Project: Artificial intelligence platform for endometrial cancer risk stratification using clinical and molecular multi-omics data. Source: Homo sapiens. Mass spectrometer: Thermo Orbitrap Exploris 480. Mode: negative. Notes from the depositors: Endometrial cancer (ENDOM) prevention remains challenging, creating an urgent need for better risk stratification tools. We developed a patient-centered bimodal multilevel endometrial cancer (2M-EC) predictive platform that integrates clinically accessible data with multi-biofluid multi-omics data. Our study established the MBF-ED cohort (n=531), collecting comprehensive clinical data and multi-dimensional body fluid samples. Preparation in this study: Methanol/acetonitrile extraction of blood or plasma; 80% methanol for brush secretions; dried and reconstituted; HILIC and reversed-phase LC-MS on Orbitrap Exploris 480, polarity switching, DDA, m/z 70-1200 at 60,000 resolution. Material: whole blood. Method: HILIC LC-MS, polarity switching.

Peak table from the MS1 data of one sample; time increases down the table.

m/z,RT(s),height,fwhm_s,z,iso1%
73.029,529,6.2e5,7,-,-
327.181,530,3.3e6,95,-,-
283.130,530,8.8e5,92,1,16
117.067,530,7.1e5,7,-,-
213.086,530,5.8e5,9,-,-
174.041,530,4.9e5,26,-,-
326.197,531,5.5e5,38,1,22
307.151,532,7.0e5,7,1,17
256.015,532,6.1e5,11,-,-
300.005,532,3.1e6,12,1,10
103.040,532,1.7e6,19,-,-
73.029,532,6.0e5,4,-,-
147.030,532,5.1e5,106,-,-
328.185,533,7.0e5,91,-,-
341.999,534,4.4e6,12,1,12
309.171,534,1.8e6,104,-,-
167.021,534,6.9e5,3,-,-
116.928,534,9.0e5,4,-,-
116.072,535,8.4e5,3,1,10
102.020,535,4.8e5,86,-,-
74.025,538,1.1e6,17,-,-
88.040,539,8.6e5,5,-,-
75.009,540,1.4e6,13,1,3
173.104,542,6.3e6,10,1,7
255.107,543,1.0e6,9,-,-
75.009,544,1.3e6,6,-,-
78.959,547,1.7e6,44,-,-
116.928,548,8.8e5,6,-,-
73.029,548,6.5e5,7,-,-
101.024,548,4.9e5,13,-,-
187.120,550,5.9e5,9,-,-
179.056,551,5.4e5,151,-,-
227.101,552,1.3e6,11,1,11
293.176,552,7.6e5,104,-,-
236.105,552,7.0e5,105,-,-
116.928,552,9.8e5,5,-,-
313.186,552,9.7e5,9,1,15
230.076,552,7.1e5,9,1,9
117.067,552,5.8e5,13,-,-
221.155,552,4.8e5,107,-,-
75.009,553,1.4e6,19,-,-
161.046,554,1.2e6,68,1,8
88.040,554,9.6e5,15,-,-
73.029,556,6.0e5,7,-,-
88.040,557,8.4e5,3,-,-
103.040,558,2.3e6,69,-,-
74.025,558,1.1e6,10,-,-
116.072,558,1.0e6,62,-,-
124.040,558,7.6e5,22,1,8
112.052,558,4.8e5,19,-,-
121.029,558,4.8e5,36,-,-
73.029,563,6.2e5,7,-,-
80.917,564,6.7e5,11,-,-
159.114,565,8.9e5,11,1,10
75.009,569,1.2e6,4,-,-
80.917,569,8.0e5,3,-,-
75.009,573,1.4e6,11,-,-
124.040,573,5.7e5,17,-,-
73.029,575,6.2e5,3,-,-
80.917,576,9.6e5,7,-,-
88.040,577,7.9e5,26,-,-
75.009,582,1.4e6,30,-,-
74.025,583,1.0e6,12,-,-
191.020,584,2.2e6,73,-,-
80.917,584,1.0e6,7,-,-
88.040,590,7.2e5,18,-,-
236.953,590,5.8e5,51,-,-
194.906,591,5.4e6,46,-,-
74.025,591,9.9e5,12,-,-
124.040,591,5.5e5,15,-,-
166.984,591,2.6e6,76,-,-
80.917,591,1.3e6,7,-,-
78.919,591,1.1e6,49,-,-
882.868,591,5.6e5,49,1,27
285.989,593,2.7e6,56,-,-
195.906,593,8.9e5,46,1,10
80.917,594,1.1e6,20,-,-
272.883,594,9.9e5,46,-,-
96.970,595,1.2e6,10,-,-
74.025,596,8.9e5,6,-,-
196.994,597,1.8e6,66,1,2
172.958,597,4.6e6,46,-,-
154.947,597,2.3e6,45,-,-
167.021,597,1.0e6,3,-,-
173.957,597,5.3e5,45,1,14
178.984,599,4.8e5,70,-,-
232.925,599,1.3e6,38,-,-
112.052,612,4.9e5,107,1,5
75.009,617,6.1e5,3,-,-
141.017,627,2.4e6,7,-,-
94.981,631,1.1e6,15,-,-
89.024,640,6.2e6,8,-,-
94.981,646,5.8e6,3,-,-
115.921,648,1.1e6,5,-,-
246.981,649,1.2e6,31,1,7
80.917,649,9.6e5,7,-,-
262.955,649,7.8e5,31,-,-
366.985,649,7.4e5,18,1,17
286.974,649,5.2e5,26,-,-
270.942,650,8.1e5,31,-,-
